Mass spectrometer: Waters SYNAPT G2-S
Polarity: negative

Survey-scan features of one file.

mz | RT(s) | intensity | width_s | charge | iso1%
524.885 | 278 | 7.1e2 | 22 | - | -
121.030 | 278 | 4.6e2 | 5 | - | -
240.910 | 279 | 6.7e2 | 23 | - | -
195.913 | 279 | 5.8e2 | 120 | - | -
131.062 | 280 | 5.1e2 | 12 | - | -
497.818 | 280 | 3.7e2 | 91 | - | -
329.872 | 280 | 3.5e2 | 37 | - | -
452.922 | 281 | 2.2e3 | 161 | - | -
354.106 | 281 | 1.2e3 | 5 | 1 | 30
332.124 | 281 | 1.2e3 | 4 | 1 | 24
422.095 | 281 | 5.9e2 | 4 | - | -
128.035 | 281 | 5.3e2 | 5 | - | -
466.887 | 281 | 3.8e2 | 28 | - | -
211.908 | 282 | 4.1e2 | 28 | - | -
262.075 | 283 | 4.4e2 | 5 | - | -
465.846 | 283 | 4.3e2 | 35 | - | -
475.836 | 283 | 4.0e2 | 23 | - | -
232.925 | 284 | 4.4e2 | 26 | - | -
260.053 | 284 | 4.2e2 | 6 | - | -
131.071 | 284 | 3.4e2 | 7 | - | -
168.990 | 285 | 1.9e3 | 44 | - | -
375.131 | 285 | 7.4e2 | 4 | - | -
192.067 | 285 | 7.3e2 | 7 | - | -
255.089 | 285 | 7.2e2 | 3 | - | -
158.082 | 285 | 6.7e2 | 6 | - | -
671.336 | 285 | 6.4e2 | 3 | - | -
254.918 | 285 | 5.5e2 | 5 | - | -
165.057 | 285 | 3.5e2 | 17 | - | -
241.121 | 285 | 3.4e2 | 10 | - | -
113.989 | 286 | 3.8e2 | 10 | - | -
656.882 | 288 | 6.7e2 | 9 | - | -
718.853 | 288 | 3.8e2 | 11 | - | -
263.100 | 288 | 3.3e2 | 10 | - | -
534.841 | 289 | 4.2e2 | 44 | - | -
285.171 | 290 | 7.6e2 | 7 | - | -
194.905 | 291 | 1.0e3 | 165 | - | -
164.927 | 291 | 5.2e2 | 35 | - | -
650.867 | 291 | 5.0e2 | 42 | - | -
588.246 | 291 | 3.4e2 | 6 | - | -
384.934 | 293 | 2.7e3 | 162 | - | -
446.905 | 293 | 1.1e3 | 143 | - | -
330.914 | 293 | 4.2e2 | 56 | - | -
434.915 | 293 | 3.9e2 | 26 | - | -
395.009 | 294 | 6.1e2 | 9 | - | -
501.265 | 294 | 5.8e2 | 7 | - | -
290.886 | 295 | 3.6e2 | 15 | - | -
397.004 | 296 | 1.3e3 | 4 | - | -
395.007 | 296 | 1.3e3 | 4 | - | -
399.002 | 296 | 5.2e2 | 5 | - | -
441.013 | 296 | 4.4e2 | 4 | - | -
348.088 | 296 | 3.7e2 | 7 | - | -
378.918 | 297 | 2.2e3 | 163 | 1 | 13
520.909 | 297 | 1.7e3 | 141 | 1 | 17
436.172 | 297 | 8.7e2 | 5 | - | -
418.163 | 297 | 5.4e2 | 4 | - | -
317.951 | 297 | 3.5e2 | 53 | - | -
518.869 | 299 | 9.5e2 | 132 | - | -
238.931 | 299 | 7.0e2 | 90 | - | -
444.866 | 299 | 4.4e2 | 91 | - | -
489.800 | 299 | 3.5e2 | 45 | - | -
430.837 | 299 | 3.4e2 | 18 | - | -
578.868 | 299 | 3.4e2 | 21 | - | -
588.240 | 300 | 9.3e2 | 7 | - | -
618.829 | 300 | 4.2e2 | 10 | - | -
392.884 | 300 | 3.4e2 | 8 | - | -
207.012 | 301 | 2.9e3 | 12 | 1 | 10
484.240 | 301 | 8.1e2 | 5 | 1 | 30
456.898 | 302 | 5.8e2 | 57 | - | -
374.906 | 302 | 4.1e2 | 25 | - | -
190.928 | 302 | 3.7e2 | 21 | - | -
382.897 | 303 | 5.1e2 | 6 | - | -
428.899 | 303 | 3.5e2 | 38 | - | -
465.848 | 303 | 3.4e2 | 41 | - | -
245.895 | 303 | 3.3e2 | 19 | - | -
308.916 | 304 | 3.6e2 | 24 | - | -
502.897 | 304 | 3.4e2 | 6 | - | -
582.879 | 305 | 8.1e2 | 96 | - | -
251.097 | 305 | 5.3e2 | 11 | - | -
244.880 | 305 | 4.3e2 | 32 | - | -
290.947 | 305 | 3.8e2 | 26 | - | -
261.124 | 306 | 8.5e2 | 7 | - | -
329.111 | 306 | 4.9e2 | 8 | - | -
724.871 | 306 | 4.2e2 | 23 | - | -
447.192 | 307 | 8.3e2 | 8 | - | -
192.067 | 307 | 7.9e2 | 9 | - | -
239.093 | 307 | 4.1e2 | 37 | - | -
317.880 | 307 | 3.9e2 | 89 | - | -
172.099 | 308 | 5.3e2 | 7 | - | -
592.872 | 308 | 4.9e2 | 19 | - | -
283.264 | 309 | 1.1e3 | 168 | - | -
244.887 | 309 | 4.8e2 | 61 | - | -
158.979 | 309 | 3.6e2 | 71 | - | -
254.927 | 309 | 3.6e2 | 11 | - | -
186.114 | 311 | 3.1e3 | 7 | 1 | 11
254.101 | 311 | 7.9e2 | 6 | - | -
208.096 | 311 | 7.7e2 | 6 | - | -
360.913 | 311 | 7.0e2 | 72 | - | -
270.065 | 311 | 4.6e2 | 5 | - | -
208.961 | 311 | 4.2e2 | 63 | - | -
251.093 | 311 | 3.9e2 | 15 | - | -
426.924 | 311 | 3.6e2 | 8 | - | -
765.384 | 312 | 1.1e3 | 5 | 1 | 36
178.933 | 312 | 5.5e2 | 44 | - | -
833.371 | 312 | 4.5e2 | 5 | - | -
303.847 | 312 | 4.3e2 | 10 | - | -
211.908 | 312 | 4.3e2 | 27 | - | -
237.075 | 312 | 3.5e2 | 6 | - | -
733.325 | 313 | 5.1e2 | 4 | - | -
151.923 | 313 | 4.6e2 | 79 | - | -
434.918 | 313 | 4.6e2 | 23 | - | -
440.888 | 313 | 3.9e2 | 53 | - | -
290.047 | 315 | 1.4e3 | 6 | - | -
224.938 | 315 | 9.4e2 | 116 | - | -
586.857 | 315 | 7.0e2 | 97 | - | -
330.879 | 315 | 6.1e2 | 35 | - | -
222.059 | 315 | 3.6e2 | 5 | - | -
426.021 | 315 | 3.4e2 | 6 | - | -
397.859 | 316 | 5.6e2 | 91 | - | -
184.098 | 316 | 5.6e2 | 6 | - | -
218.982 | 316 | 4.0e2 | 45 | - | -
284.931 | 316 | 3.9e2 | 29 | - | -
211.018 | 319 | 2.8e3 | 6 | 1 | 8
239.903 | 319 | 1.0e3 | 124 | - | -
572.303 | 319 | 6.0e2 | 5 | - | -
131.062 | 319 | 5.7e2 | 5 | - | -
249.965 | 319 | 4.9e2 | 18 | - | -
592.877 | 319 | 3.9e2 | 15 | - | -
310.930 | 321 | 2.0e3 | 165 | - | -
145.930 | 324 | 3.6e2 | 6 | - | -
406.069 | 325 | 1.1e3 | 5 | - | -
158.119 | 325 | 7.7e2 | 10 | - | -
474.058 | 325 | 7.4e2 | 6 | - | -
338.083 | 325 | 7.2e2 | 6 | - | -
308.098 | 325 | 4.6e2 | 23 | - | -
130.088 | 325 | 4.6e2 | 8 | - | -
400.052 | 325 | 4.3e2 | 10 | - | -
260.067 | 325 | 4.2e2 | 9 | - | -
428.053 | 325 | 3.6e2 | 8 | - | -
514.892 | 326 | 1.1e3 | 126 | - | -
292.926 | 326 | 7.2e2 | 43 | - | -
359.124 | 327 | 9.1e2 | 6 | - | -
254.915 | 327 | 3.4e2 | 5 | - | -
528.860 | 328 | 3.9e2 | 36 | - | -
580.839 | 328 | 3.3e2 | 86 | - | -
130.966 | 329 | 2.7e3 | 166 | - | -
637.327 | 329 | 1.5e3 | 7 | 1 | 49
705.315 | 329 | 1.1e3 | 5 | - | -
757.383 | 329 | 5.3e2 | 6 | - | -
331.039 | 329 | 4.6e2 | 6 | - | -
773.301 | 329 | 3.7e2 | 5 | - | -
199.008 | 329 | 3.4e2 | 11 | - | -
242.943 | 330 | 3.4e3 | 157 | - | -
195.064 | 330 | 2.6e3 | 8 | 1 | 10
173.082 | 330 | 1.4e3 | 8 | - | -
146.961 | 330 | 1.4e3 | 131 | - | -
588.896 | 330 | 1.3e3 | 153 | - | -
263.051 | 330 | 1.1e3 | 8 | - | -
206.082 | 330 | 1.1e3 | 5 | - | -
111.082 | 330 | 6.4e2 | 6 | - | -
251.095 | 330 | 3.8e2 | 9 | - | -
102.957 | 331 | 7.0e2 | 34 | - | -
602.825 | 331 | 3.5e2 | 9 | - | -
366.933 | 331 | 3.3e2 | 10 | - | -
180.973 | 332 | 2.8e3 | 227 | - | -
172.098 | 332 | 8.9e2 | 6 | - | -
333.007 | 333 | 2.0e3 | 7 | 1 | 17
253.051 | 333 | 8.5e2 | 6 | - | -
296.093 | 335 | 1.2e3 | 5 | - | -
274.111 | 335 | 7.5e2 | 5 | - | -
196.134 | 335 | 6.6e2 | 4 | - | -
529.792 | 335 | 4.6e2 | 15 | - | -
240.124 | 335 | 4.5e2 | 4 | - | -
392.885 | 335 | 4.0e2 | 29 | - | -
364.079 | 335 | 3.9e2 | 4 | - | -
354.988 | 335 | 3.4e2 | 5 | - | -
512.852 | 335 | 3.4e2 | 37 | - | -
450.882 | 336 | 1.3e3 | 110 | - | -
279.856 | 336 | 4.3e2 | 5 | - | -
114.989 | 336 | 3.6e2 | 27 | - | -
177.049 | 337 | 1.7e3 | 6 | - | -
244.886 | 337 | 5.2e2 | 9 | - | -
157.012 | 337 | 4.6e2 | 43 | - | -
314.908 | 337 | 4.2e2 | 33 | - | -
466.853 | 337 | 4.0e2 | 40 | - | -
205.044 | 338 | 2.0e3 | 5 | - | -
162.026 | 338 | 9.0e2 | 5 | - | -
303.847 | 338 | 4.7e2 | 21 | - | -
323.222 | 338 | 3.4e2 | 9 | - | -
363.017 | 339 | 8.3e2 | 7 | - | -
184.877 | 339 | 3.5e2 | 31 | - | -
304.080 | 341 | 3.3e3 | 7 | 1 | 18
88.041 | 341 | 6.6e2 | 7 | - | -
576.025 | 341 | 6.0e2 | 6 | - | -
440.054 | 341 | 4.6e2 | 7 | - | -
650.866 | 341 | 3.8e2 | 38 | - | -
853.437 | 341 | 3.5e2 | 7 | - | -
147.046 | 341 | 3.4e2 | 5 | - | -
508.040 | 342 | 6.0e2 | 5 | - | -
372.069 | 342 | 5.1e2 | 6 | - | -
466.888 | 344 | 4.1e2 | 15 | - | -
304.914 | 345 | 9.9e2 | 158 | - | -
195.913 | 345 | 5.0e2 | 16 | - | -
501.269 | 345 | 4.3e2 | 4 | - | -
293.103 | 345 | 3.5e2 | 22 | - | -
290.887 | 345 | 3.4e2 | 25 | - | -
656.884 | 347 | 5.9e2 | 14 | - | -
204.066 | 347 | 5.5e2 | 4 | - | -
323.220 | 347 | 4.1e2 | 15 | - | -
512.268 | 348 | 1.6e3 | 4 | 1 | 34
580.255 | 348 | 4.6e2 | 5 | - | -
239.092 | 349 | 4.2e2 | 21 | - | -
360.913 | 350 | 7.4e2 | 24 | - | -
265.111 | 350 | 6.8e2 | 6 | - | -
372.900 | 350 | 3.6e2 | 13 | - | -
357.003 | 350 | 3.6e2 | 9 | - | -
592.874 | 351 | 3.3e2 | 34 | - | -
599.319 | 352 | 4.0e2 | 11 | - | -
137.024 | 353 | 5.5e2 | 19 | - | -
374.906 | 353 | 3.6e2 | 29 | - | -
163.034 | 354 | 3.1e3 | 9 | - | -
388.995 | 354 | 1.1e3 | 8 | 1 | 16
179.028 | 354 | 9.9e2 | 11 | - | -
179.074 | 354 | 6.3e2 | 9 | - | -
262.928 | 354 | 5.5e2 | 12 | - | -
162.026 | 354 | 4.8e2 | 11 | - | -
508.875 | 354 | 3.5e2 | 34 | - | -
275.103 | 355 | 1.4e3 | 7 | - | -
178.021 | 355 | 1.2e3 | 4 | - | -
251.095 | 355 | 5.6e2 | 6 | - | -
157.087 | 355 | 4.4e2 | 14 | - | -
530.277 | 356 | 1.6e3 | 5 | - | -
193.044 | 356 | 6.3e2 | 4 | - | -
455.189 | 357 | 8.4e2 | 5 | - | -
460.868 | 357 | 3.6e2 | 25 | - | -
387.202 | 359 | 2.5e3 | 5 | 1 | 19
202.090 | 359 | 1.4e3 | 4 | - | -
474.041 | 359 | 7.6e2 | 4 | - | -
351.017 | 359 | 4.3e2 | 7 | - | -
102.971 | 359 | 3.7e2 | 22 | - | -
382.894 | 360 | 7.4e2 | 42 | - | -
260.932 | 360 | 5.3e2 | 14 | - | -
144.046 | 361 | 2.6e3 | 10 | 1 | 14
360.914 | 361 | 5.2e2 | 10 | - | -
254.917 | 361 | 3.8e2 | 11 | - | -
672.254 | 362 | 2.1e3 | 5 | 1 | 29
582.284 | 362 | 2.0e3 | 5 | - | -
484.287 | 362 | 1.5e3 | 5 | 1 | 21
574.254 | 362 | 1.1e3 | 5 | - | -
740.240 | 362 | 1.1e3 | 5 | - | -
176.929 | 362 | 4.2e2 | 19 | - | -
754.405 | 363 | 7.1e2 | 5 | - | -
296.617 | 363 | 5.7e2 | 9 | - | -
367.049 | 363 | 5.0e2 | 12 | 1 | 38
229.108 | 363 | 4.4e2 | 7 | - | -
696.357 | 363 | 4.2e2 | 10 | - | -
317.115 | 363 | 3.6e2 | 5 | - | -
417.118 | 364 | 1.5e3 | 6 | - | -
255.069 | 364 | 1.1e3 | 7 | - | -
257.082 | 364 | 5.4e2 | 10 | - | -
389.030 | 364 | 4.1e2 | 6 | - | -
440.103 | 364 | 4.1e2 | 9 | - | -
370.984 | 364 | 3.4e2 | 9 | - | -
343.025 | 365 | 2.1e3 | 8 | 1 | 13
269.045 | 365 | 1.9e3 | 8 | 1 | 23
744.325 | 365 | 8.8e2 | 7 | - | -
698.320 | 365 | 8.1e2 | 6 | - | -
696.371 | 365 | 7.0e2 | 5 | - | -
204.066 | 365 | 6.7e2 | 6 | - | -
906.373 | 365 | 6.2e2 | 6 | - | -
149.061 | 365 | 5.7e2 | 7 | - | -
439.100 | 365 | 5.7e2 | 8 | - | -
656.883 | 365 | 4.7e2 | 23 | - | -
209.095 | 366 | 1.2e3 | 6 | - | -
351.053 | 367 | 2.0e3 | 11 | 1 | 19
808.375 | 367 | 7.0e2 | 4 | - | -
281.247 | 367 | 5.5e2 | 7 | - | -
366.930 | 367 | 4.4e2 | 11 | - | -
373.037 | 367 | 3.3e2 | 8 | - | -
440.254 | 368 | 4.5e2 | 7 | - | -
349.235 | 368 | 4.1e2 | 16 | - | -
219.060 | 368 | 3.5e2 | 5 | - | -
498.252 | 369 | 1.9e3 | 4 | - | -
232.924 | 369 | 6.5e2 | 60 | - | -
465.187 | 369 | 4.5e2 | 5 | - | -
251.092 | 369 | 4.5e2 | 17 | - | -
326.903 | 369 | 4.3e2 | 25 | - | -
674.320 | 369 | 3.9e2 | 5 | - | -
598.264 | 371 | 7.2e2 | 8 | - | -
303.137 | 371 | 7.2e2 | 4 | - | -
524.297 | 371 | 5.5e2 | 30 | - | -
671.370 | 371 | 5.2e2 | 5 | - | -
290.948 | 371 | 4.1e2 | 34 | - | -
121.030 | 372 | 4.8e2 | 8 | - | -
351.251 | 372 | 3.6e2 | 31 | - | -
193.088 | 372 | 3.5e2 | 13 | - | -
381.106 | 373 | 1.5e3 | 5 | - | -
403.087 | 373 | 1.4e3 | 5 | - | -
191.074 | 373 | 9.4e2 | 6 | - | -
482.196 | 373 | 7.6e2 | 10 | 1 | 43
244.886 | 373 | 3.4e2 | 30 | - | -
343.139 | 374 | 1.4e3 | 4 | - | -
279.125 | 374 | 1.1e3 | 6 | - | -
163.061 | 374 | 1.0e3 | 7 | - | -
385.188 | 374 | 7.1e2 | 7 | - | -
221.082 | 374 | 5.5e2 | 17 | - | -
315.136 | 374 | 4.9e2 | 5 | - | -
379.920 | 374 | 3.7e2 | 13 | - | -
482.200 | 375 | 1.2e3 | 13 | - | -
255.113 | 375 | 6.5e2 | 6 | - | -
300.088 | 375 | 6.2e2 | 6 | - | -
646.324 | 376 | 9.6e2 | 6 | 1 | 49
289.071 | 376 | 4.0e2 | 6 | - | -
647.305 | 377 | 1.3e3 | 4 | - | -
639.333 | 377 | 1.0e3 | 4 | - | -
239.092 | 377 | 7.3e2 | 27 | - | -
172.958 | 377 | 6.2e2 | 22 | - | -
339.035 | 377 | 5.5e2 | 4 | - | -
169.088 | 377 | 4.6e2 | 10 | - | -
377.070 | 377 | 3.9e2 | 8 | - | -
277.066 | 378 | 3.4e3 | 5 | 1 | 12
125.098 | 378 | 2.5e3 | 4 | - | -
718.342 | 378 | 2.2e3 | 3 | 1 | 36
269.045 | 378 | 1.8e3 | 5 | - | -
345.054 | 378 | 1.5e3 | 5 | - | -
271.050 | 378 | 1.3e3 | 5 | - | -
413.040 | 378 | 1.3e3 | 5 | - | -
237.062 | 378 | 1.0e3 | 4 | - | -
544.293 | 378 | 9.8e2 | 6 | - | -
328.047 | 378 | 6.8e2 | 8 | - | -
414.212 | 378 | 6.8e2 | 9 | - | -
516.292 | 378 | 5.3e2 | 6 | - | -
260.060 | 379 | 5.1e2 | 6 | - | -
360.912 | 379 | 4.3e2 | 26 | - | -
205.050 | 379 | 3.4e2 | 6 | - | -
209.039 | 380 | 1.7e3 | 4 | - | -
428.135 | 380 | 1.1e3 | 3 | - | -
438.235 | 380 | 3.8e2 | 7 | - | -
592.875 | 380 | 3.4e2 | 13 | - | -
728.327 | 383 | 1.2e3 | 3 | 1 | 49
314.103 | 383 | 8.8e2 | 7 | - | -
458.205 | 383 | 7.5e2 | 7 | - | -
636.190 | 383 | 6.2e2 | 6 | - | -
627.295 | 383 | 4.7e2 | 8 | - | -
634.318 | 384 | 1.2e3 | 6 | - | -
578.239 | 384 | 9.7e2 | 6 | - | -
149.061 | 384 | 6.3e2 | 5 | - | -
542.277 | 384 | 6.1e2 | 7 | - | -
740.223 | 384 | 5.4e2 | 6 | - | -
484.273 | 385 | 2.7e3 | 5 | - | -
511.254 | 385 | 1.7e3 | 8 | - | -
848.200 | 385 | 1.4e3 | 11 | - | -
219.060 | 385 | 1.4e3 | 5 | - | -
568.201 | 385 | 6.4e2 | 7 | - | -
552.230 | 385 | 4.9e2 | 7 | - | -
536.264 | 386 | 2.8e3 | 8 | 1 | 28
780.213 | 386 | 2.4e3 | 8 | 1 | 25
922.204 | 386 | 1.3e3 | 9 | 1 | 42
666.222 | 386 | 1.2e3 | 8 | - | -
802.195 | 386 | 7.8e2 | 9 | 1 | 62
731.169 | 386 | 6.5e2 | 6 | - | -
515.446 | 386 | 6.3e2 | 7 | - | -
515.097 | 386 | 6.0e2 | 6 | - | -
681.188 | 386 | 5.9e2 | 8 | - | -
844.189 | 386 | 4.7e2 | 8 | - | -
664.185 | 386 | 4.1e2 | 6 | - | -
516.199 | 386 | 3.8e2 | 5 | - | -
682.360 | 386 | 3.4e2 | 5 | - | -
712.226 | 387 | 3.6e3 | 8 | 1 | 35
598.237 | 387 | 3.6e3 | 8 | 1 | 15
854.217 | 387 | 3.3e3 | 9 | 1 | 33
626.295 | 387 | 2.5e3 | 8 | 1 | 26
515.253 | 387 | 2.4e3 | 7 | - | -
614.207 | 387 | 1.7e3 | 6 | 1 | 33
515.177 | 387 | 1.6e3 | 7 | - | -
515.239 | 387 | 1.6e3 | 8 | - | -
515.433 | 387 | 1.5e3 | 7 | 1 | 38
734.211 | 387 | 1.4e3 | 8 | 1 | 27
515.077 | 387 | 1.3e3 | 7 | 3 | 89
640.228 | 387 | 1.3e3 | 9 | - | -
515.220 | 387 | 1.2e3 | 7 | 1 | 40
599.260 | 387 | 1.1e3 | 7 | - | -
1067.525 | 387 | 1.1e3 | 4 | - | -
708.214 | 387 | 1.0e3 | 8 | - | -
682.194 | 387 | 9.6e2 | 7 | - | -
516.321 | 387 | 9.5e2 | 4 | - | -
515.157 | 387 | 9.4e2 | 6 | - | -
776.201 | 387 | 7.8e2 | 8 | - | -
613.201 | 387 | 7.6e2 | 6 | - | -
514.973 | 387 | 6.9e2 | 6 | - | -
990.191 | 387 | 6.3e2 | 10 | - | -
604.249 | 387 | 5.9e2 | 9 | - | -
324.145 | 387 | 5.6e2 | 9 | - | -
663.182 | 387 | 5.3e2 | 7 | - | -
514.593 | 387 | 4.4e2 | 5 | - | -
694.283 | 387 | 4.0e2 | 8 | - | -
1109.516 | 387 | 3.5e2 | 6 | - | -
236.096 | 388 | 2.6e3 | 5 | - | -
916.187 | 388 | 9.0e2 | 8 | 1 | 30
519.282 | 388 | 5.9e2 | 8 | - | -
634.224 | 388 | 3.8e2 | 9 | - | -
